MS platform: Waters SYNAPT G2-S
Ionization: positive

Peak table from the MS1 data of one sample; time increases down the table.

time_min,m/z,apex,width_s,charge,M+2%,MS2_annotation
2.21,149.060,4.1e3,29,-,-,
2.21,423.125,4.0e3,16,-,-,
2.21,385.206,4.0e3,16,-,-,
2.21,205.122,3.7e3,37,-,-,
2.21,339.106,3.5e3,29,-,-,
2.21,163.076,3.1e3,29,-,-,
2.21,263.126,3.0e3,29,-,-,
2.21,207.101,2.8e3,37,-,-,
2.21,247.097,2.5e3,20,-,-,
2.21,343.137,2.5e3,37,-,-,
2.21,105.070,2.3e3,57,-,-,
2.29,130.050,1.7e6,13,-,-,
2.29,265.118,1.1e6,13,-,-,C13H16N2O4 [M+H]+
2.29,248.092,3.0e5,13,-,-,
2.29,136.076,2.3e5,25,-,-,
2.29,129.066,2.1e5,17,-,-,
2.29,247.108,1.7e5,25,-,-,
2.29,147.077,1.1e5,17,-,-,
2.29,220.097,3.6e4,13,-,-,
2.29,267.123,1.6e4,17,-,-,
2.29,438.237,1.2e4,29,-,-,
2.29,263.139,9.2e3,24,-,-,
2.29,453.208,6.6e3,22,-,-,
2.29,202.086,6.5e3,29,-,-,
2.29,300.180,4.1e3,25,-,-,
2.35,451.214,8.7e5,20,-,-,
2.35,118.065,2.4e5,17,1,-,
2.35,105.034,9.1e4,20,-,-,
2.35,283.115,3.8e4,29,-,-,
2.35,177.055,3.8e4,17,1,-,
2.35,123.044,1.4e4,20,-,-,
2.35,397.109,1.1e4,20,1,-,
2.35,425.177,8.6e3,25,-,-,
2.35,243.134,7.3e3,22,-,-,
2.35,309.131,4.6e3,36,1,-,
2.35,251.138,3.6e3,36,-,-,
2.35,353.156,2.2e3,41,-,-,
2.35,221.079,2.2e3,49,-,-,
2.43,130.066,7.0e4,17,1,-,
2.43,138.091,2.1e4,29,-,-,
2.43,285.130,8.9e3,29,-,-,
2.43,281.099,8.4e3,20,-,-,
2.43,395.130,4.6e3,22,-,-,
2.43,309.083,3.6e3,20,-,-,
2.43,165.091,3.1e3,46,-,-,
2.43,229.105,2.1e3,37,-,-,
2.49,121.029,8.9e3,15,-,-,
2.49,316.212,6.2e3,29,-,-,
2.49,423.162,4.5e3,41,-,-,
2.49,353.083,3.5e3,29,-,-,
2.57,225.110,1.1e5,15,-,-,
2.57,411.161,3.3e4,24,-,-,
2.57,146.060,3.3e4,15,-,-,
2.57,381.116,2.0e4,15,1,-,
2.57,239.089,1.9e4,15,-,-,
2.57,205.086,5.7e3,15,-,-,
2.57,149.096,5.6e3,15,-,-,
2.57,367.136,5.5e3,15,-,-,
2.57,365.120,2.9e3,32,-,-,
2.57,249.112,2.6e3,41,-,-,
2.57,355.100,2.5e3,54,-,-,
2.57,167.107,2.5e3,57,-,-,
2.57,131.086,2.1e3,37,-,-,
2.57,121.101,2.0e3,61,-,-,
2.63,369.151,1.8e5,17,-,-,
2.63,374.084,5.9e4,17,1,-,
2.63,302.196,1.7e4,24,1,-,
2.63,334.092,1.5e4,20,-,-,
2.63,328.211,1.2e4,20,1,-,
2.63,606.180,1.1e4,12,-,-,
2.63,135.117,7.1e3,17,-,-,
2.63,147.044,7.1e3,29,-,-,
2.63,323.107,6.4e3,37,-,-,
2.63,306.097,5.7e3,12,-,-,
2.63,387.125,5.2e3,29,-,-,
2.63,242.080,4.6e3,37,-,-,
2.63,350.086,4.5e3,32,-,-,
2.63,107.086,4.4e3,17,-,-,
2.63,269.136,3.1e3,41,-,-,
2.63,390.055,2.2e3,17,-,-,
2.63,141.018,2.0e3,29,-,-,
2.63,277.106,2.0e3,45,-,-,
2.69,130.050,1.5e4,12,-,-,
2.69,303.086,1.4e4,29,-,-,
2.69,333.136,1.2e4,29,-,-,
2.69,288.085,1.1e4,20,-,-,
2.69,266.102,8.0e3,20,-,-,
2.69,119.086,2.5e3,33,-,-,
2.69,201.164,2.0e3,33,-,-,
2.77,235.169,6.1e4,17,-,-,
2.77,199.021,4.1e4,20,-,-,
2.77,451.193,2.6e4,17,-,-,
2.77,177.128,1.8e4,12,-,-,
2.77,411.201,1.1e4,13,-,-,
2.77,429.210,1.0e4,17,-,-,
2.77,237.074,9.7e3,20,-,-,
2.77,373.146,5.2e3,20,-,-,
2.77,121.065,3.1e3,20,-,-,
2.77,109.065,3.0e3,24,-,-,
2.77,275.162,2.3e3,21,-,-,
2.77,175.075,2.2e3,29,-,-,
2.82,121.029,5.0e5,12,-,-,
2.82,267.121,1.0e4,17,-,-,
2.82,330.227,5.6e3,17,-,-,
2.82,134.060,5.2e3,17,-,-,
2.82,249.110,4.9e3,25,-,-,
2.82,265.105,4.8e3,40,-,-,
2.82,153.055,4.6e3,40,-,-,
2.82,249.075,3.8e3,13,-,-,
2.82,307.116,3.0e3,21,-,-,
2.82,293.136,2.6e3,32,-,-,
2.90,344.206,4.8e4,17,1,-,
2.90,221.079,8.6e3,17,-,-,
2.90,137.060,3.6e3,21,-,-,
2.90,387.162,3.4e3,20,-,-,
2.90,183.101,2.3e3,66,-,-,
2.90,235.095,2.2e3,40,-,-,
2.96,279.131,4.8e4,13,-,-,
2.96,399.125,8.6e3,25,-,-,
2.96,230.078,6.5e3,28,-,-,
2.96,471.217,5.8e3,17,-,-,
2.96,427.193,5.1e3,13,-,-,
2.96,227.126,4.8e3,20,-,-,
2.96,371.167,3.9e3,17,-,-,
2.96,453.208,3.0e3,28,1,-,
2.96,207.065,2.9e3,25,-,-,
2.96,111.081,2.1e3,20,-,-,
3.04,209.079,6.2e3,24,-,-,
3.04,316.211,5.9e3,20,-,-,
3.04,123.081,5.0e3,20,-,-,
3.04,151.076,4.6e3,15,-,-,
3.04,367.136,4.3e3,15,1,-,
3.04,291.131,2.6e3,20,-,-,
3.10,241.105,8.9e3,24,-,-,
3.10,381.115,5.2e3,24,-,-,
3.10,304.154,4.7e3,33,-,-,
3.10,302.142,3.7e3,37,-,-,
3.10,285.113,2.2e3,15,-,-,
3.16,191.070,3.8e4,20,-,-,
3.16,321.149,2.9e4,15,-,-,
3.16,217.159,6.3e3,20,-,-,
3.16,365.120,6.0e3,20,-,-,
3.16,163.075,4.7e3,28,-,-,
3.16,166.086,3.5e3,28,-,-,
3.16,265.143,2.5e3,12,-,-,
3.24,387.162,1.0e5,13,-,-,
3.24,311.148,2.3e4,20,-,-,
3.24,293.138,1.6e4,20,-,-,
3.24,463.156,1.6e4,17,-,-,
3.24,247.133,9.4e3,17,-,-,
3.24,393.078,7.1e3,12,-,-,
3.24,120.081,6.5e3,20,-,-,
3.24,409.144,6.1e3,17,-,-,
3.24,346.222,5.0e3,13,-,-,
3.24,287.125,4.8e3,17,-,-,
3.24,201.127,4.0e3,17,-,-,
3.24,187.112,3.3e3,17,-,-,
3.24,219.138,3.3e3,17,-,-,
3.24,159.117,2.7e3,17,-,-,
3.24,147.116,2.3e3,17,-,-,
3.30,345.151,5.6e4,16,1,-,
3.30,272.185,2.8e4,21,-,-,
3.30,213.111,3.9e3,28,-,-,
3.30,273.168,2.7e3,16,-,-,
3.30,229.141,2.4e3,25,-,-,
3.30,130.065,2.2e3,16,-,-,
3.38,385.146,1.4e4,16,1,-,
3.38,269.136,2.7e3,28,-,-,
3.38,134.060,2.2e3,16,-,-,
3.43,221.079,2.0e4,16,-,-,
3.43,181.086,1.7e4,20,-,-,
3.43,135.081,1.0e4,16,-,-,
3.43,135.044,3.8e3,23,-,-,
3.43,449.177,2.3e3,40,-,-,
3.51,411.198,8.7e3,15,-,-,
3.51,225.110,4.8e3,15,-,-,
3.51,188.071,4.7e3,25,-,-,
3.51,330.137,2.0e3,15,-,-,
3.57,170.060,1.1e5,12,-,-,
3.57,332.243,7.4e3,28,-,-,
3.57,115.054,5.5e3,16,-,-,
3.63,151.075,4.1e3,15,-,-,
3.63,199.022,3.2e3,15,-,-,
3.63,191.143,2.5e3,16,-,-,
3.63,231.136,2.0e3,23,-,-,
3.71,369.152,5.2e4,16,-,-,
3.71,130.065,1.7e4,20,-,-,
3.71,421.146,7.0e3,23,-,-,
3.71,193.062,5.8e3,49,-,-,
3.71,302.196,5.2e3,20,-,-,
3.71,311.148,4.1e3,16,-,-,
3.71,328.211,2.9e3,16,-,-,
3.71,159.117,2.8e3,20,-,-,
3.71,293.137,2.5e3,16,-,-,
3.77,383.130,2.3e4,16,1,-,
3.77,326.196,3.1e3,33,-,-,
3.77,473.197,2.8e3,25,-,-,
3.77,207.101,2.6e3,20,-,-,
3.77,295.188,2.4e3,21,-,-,
3.84,131.049,4.7e4,12,-,-,C9H7O+
3.84,103.055,2.9e4,12,-,-,
3.84,449.141,2.1e4,25,-,-,
3.84,483.146,1.1e4,25,1,4,
3.84,241.068,9.5e3,16,-,-,
3.84,233.117,6.5e3,16,-,-,
3.84,425.143,5.9e3,16,1,-,
3.84,273.075,4.4e3,25,-,-,C15H13O5+
3.84,118.065,3.6e3,16,-,-,
3.84,481.130,3.4e3,16,-,-,
3.84,251.127,2.8e3,16,-,-,
3.84,407.134,2.7e3,20,-,-,
3.84,137.060,2.7e3,21,-,-,
3.84,443.154,2.0e3,35,-,-,
3.90,185.115,8.7e3,13,-,-,
3.90,425.178,2.4e3,32,-,-,
3.98,311.147,2.8e3,15,-,-,
3.98,217.031,2.6e3,15,-,-,
4.10,265.105,6.3e3,15,1,-,
4.10,358.222,3.1e3,43,-,-,
4.31,130.065,5.9e4,20,-,-,
4.31,130.050,2.1e4,13,1,-,
4.31,147.077,1.1e4,13,-,-,
4.31,125.096,8.1e3,17,-,-,
4.31,328.211,6.8e3,13,-,-,
4.31,285.184,5.7e3,20,-,-,
4.31,267.120,4.0e3,20,-,-,
4.37,369.151,1.6e6,13,1,2,
4.37,293.146,4.1e5,17,-,-,
4.37,311.148,1.8e5,13,-,-,C16H23O6+
4.37,731.277,1.4e5,33,-,-,
4.37,271.165,1.1e5,13,-,-,
4.37,385.123,4.5e4,13,1,-,
4.37,265.143,4.4e4,13,-,-,
4.37,135.117,4.0e4,17,1,-,
4.37,107.086,2.9e4,17,1,-,
4.37,153.127,2.5e4,13,-,-,
4.37,247.133,2.4e4,13,-,-,
4.37,193.120,2.1e4,17,1,-,
4.37,275.127,1.8e4,20,-,-,
4.37,193.062,1.8e4,13,-,-,
4.37,184.056,1.3e4,21,-,-,
4.37,391.133,1.0e4,13,1,-,
4.37,400.080,9.5e3,21,1,-,
4.37,231.138,7.5e3,17,-,-,
4.37,229.122,6.6e3,25,-,-,
4.37,118.065,6.3e3,17,-,-,
4.37,295.151,6.3e3,13,-,-,
4.37,105.070,6.1e3,17,-,-,
4.37,123.081,5.4e3,28,1,-,
4.37,219.138,5.4e3,17,-,-,
4.37,249.148,5.2e3,20,-,-,
4.37,199.076,4.4e3,28,-,-,
4.37,141.018,4.3e3,17,-,-,
4.37,431.121,4.3e3,20,-,-,
4.37,281.078,4.1e3,25,-,-,
4.37,159.117,4.1e3,17,-,-,
4.37,165.127,4.1e3,17,-,-,
4.37,223.133,4.0e3,33,-,-,
4.37,163.112,3.9e3,17,-,-,
4.37,145.101,3.4e3,17,-,-,
4.37,147.117,3.3e3,17,-,-,
4.37,201.127,3.3e3,20,-,-,
4.37,171.081,3.2e3,28,-,-,
4.37,205.122,3.0e3,20,-,-,
4.37,445.148,3.0e3,49,-,-,
4.37,172.976,3.0e3,17,-,-,
4.37,403.089,2.9e3,33,-,-,
4.37,137.133,2.9e3,20,-,-,
4.37,203.106,2.8e3,25,-,-,
4.37,310.086,2.8e3,23,-,-,
4.37,143.086,2.8e3,17,-,-,
4.37,119.086,2.8e3,17,-,-,
4.37,133.101,2.7e3,17,-,-,
4.37,199.021,2.6e3,20,-,-,
4.37,177.127,2.5e3,20,-,-,
4.37,263.067,2.4e3,33,-,-,
4.37,202.067,2.1e3,15,-,-,
4.37,131.086,2.0e3,17,-,-,
4.37,273.170,2.0e3,20,-,-,
4.37,128.062,2.0e3,25,-,-,
4.37,286.201,1.9e3,20,-,-,
4.45,429.172,1.4e4,15,1,-,
4.45,469.203,2.0e3,28,-,-,
4.64,369.151,3.3e5,12,1,-,
4.64,311.148,2.4e4,12,1,-,
4.64,193.062,2.0e4,12,-,-,
4.64,385.122,1.6e4,24,-,-,
4.64,293.138,1.5e4,12,1,-,
4.64,391.133,1.1e4,12,-,-,
4.64,184.057,9.0e3,12,-,-,
4.64,135.117,8.7e3,16,-,-,
4.64,265.144,7.9e3,24,-,-,
4.64,107.086,7.3e3,12,-,-,
4.64,193.120,5.9e3,20,-,-,
4.64,400.080,5.7e3,12,-,-,
4.64,431.122,4.9e3,24,-,-,
4.64,153.128,4.8e3,20,-,-,
4.64,283.153,4.5e3,24,-,-,
4.64,247.133,4.1e3,16,-,-,
4.64,286.202,2.8e3,13,-,-,
4.64,291.120,2.5e3,20,-,-,
4.64,333.131,2.3e3,23,-,-,
4.64,231.138,2.3e3,16,-,-,
4.70,479.117,1.0e4,16,-,-,C22H23O12+
4.78,121.065,2.9e3,21,-,-,
4.78,163.075,2.1e3,23,-,-,
4.92,369.152,2.8e4,15,1,-,
4.92,330.227,2.6e4,20,-,-,
4.92,449.230,3.2e3,28,-,-,
4.92,311.148,2.1e3,20,-,-,
4.92,293.137,2.0e3,20,-,-,
4.97,303.086,3.3e5,20,1,2,
4.97,501.099,7.4e4,20,1,-,
4.97,267.120,4.5e4,16,1,-,
4.97,325.068,1.9e4,24,-,-,
4.97,177.055,9.5e3,16,-,-,
4.97,153.018,9.2e3,20,-,-,
4.97,517.068,8.4e3,24,-,-,
4.97,532.028,6.8e3,24,1,-,
4.97,461.106,6.4e3,24,-,-,
4.97,449.178,6.0e3,12,-,-,
4.97,203.107,5.6e3,24,-,-,
4.97,209.117,5.4e3,16,-,-,
4.97,179.034,4.2e3,24,-,-,
4.97,199.022,4.0e3,15,-,-,
4.97,443.097,3.3e3,20,-,-,
4.97,523.081,2.9e3,24,-,-,
4.97,251.164,2.3e3,24,-,-,
4.97,180.102,2.2e3,16,-,-,
4.97,371.168,1.9e3,12,-,-,
5.03,181.086,2.3e3,15,-,-,
5.11,451.178,1.0e4,20,-,-,
5.11,137.988,3.5e3,101,-,-,
5.11,113.964,2.9e3,212,-,-,
5.11,472.158,2.4e3,20,-,-,
5.17,195.912,3.0e3,172,-,-,
5.17,233.078,2.4e3,12,-,-,
5.17,299.200,2.4e3,24,-,-,
5.17,190.933,2.2e3,112,-,-,
5.25,286.201,6.2e5,13,1,-,
5.25,227.128,2.0e4,24,-,-,
5.25,249.110,3.0e3,16,-,-,
5.25,407.165,2.8e3,16,-,-,
5.25,297.167,2.3e3,28,-,-,
5.25,235.170,2.2e3,21,1,-,
5.38,330.227,7.9e3,12,-,-,
5.38,199.021,2.9e3,15,-,-,
5.44,463.156,6.1e4,20,1,-,C21H28NaO10+
5.44,151.076,2.5e4,12,-,-,
5.44,247.133,9.3e3,12,-,-,
5.44,265.143,5.3e3,12,-,-,
5.44,264.135,3.3e3,20,-,-,
5.44,123.081,2.6e3,20,-,-,
5.44,115.054,2.1e3,16,-,-,
5.44,485.139,2.0e3,15,-,-,
5.50,299.127,3.9e3,20,-,-,
5.63,407.166,2.1e3,28,-,-,
5.71,371.167,2.3e4,12,-,-,
5.71,286.201,2.2e4,16,-,-,
5.71,308.186,1.5e4,20,-,-,
5.71,295.153,5.8e3,23,1,-,
5.71,130.050,3.6e3,25,-,-,
5.71,589.309,3.5e3,21,-,-,
5.71,277.143,3.3e3,25,-,-,
5.71,451.157,3.1e3,13,-,-,
5.71,249.112,2.8e3,13,-,-,
5.71,497.234,2.8e3,28,-,-,
5.71,125.096,2.6e3,17,-,-,
5.77,328.211,7.0e3,35,-,-,
5.91,565.260,3.0e4,17,-,-,C27H42NaO11+
5.91,331.226,2.3e4,28,1,-,C21H31O3+
5.91,450.175,1.2e4,20,-,-,C22H28NO9+
5.91,463.156,1.0e4,20,1,-,
5.91,295.205,9.4e3,24,-,-,
5.91,298.201,6.7e3,17,-,-,
5.91,633.336,4.9e3,12,-,-,
5.91,423.163,4.7e3,20,-,-,
5.91,469.203,3.9e3,17,-,-,
5.91,151.075,2.6e3,17,-,-,
5.91,223.096,2.2e3,28,-,-,
5.91,341.120,2.1e3,17,-,-,
5.97,330.227,5.4e4,20,-,-,
5.97,288.217,3.9e4,20,1,-,
5.97,287.125,1.8e4,24,-,-,
5.97,369.151,1.0e4,20,-,-,
5.97,203.107,6.3e3,20,-,-,
5.97,247.133,5.3e3,15,-,-,
5.97,229.122,4.7e3,15,-,-,
5.97,201.127,3.5e3,15,-,-,
5.97,229.142,3.4e3,15,-,-,
5.97,372.237,2.9e3,20,-,-,
5.97,187.112,2.7e3,25,-,-,
5.97,173.133,2.2e3,15,-,-,
5.97,180.102,2.0e3,24,-,-,
6.05,411.199,4.8e3,20,-,-,
6.05,401.177,2.8e3,17,-,-,
6.05,455.224,2.4e3,20,1,-,
6.10,310.201,6.3e5,25,1,-,
6.10,308.185,3.2e5,22,-,-,
6.10,145.065,7.7e4,17,-,-,
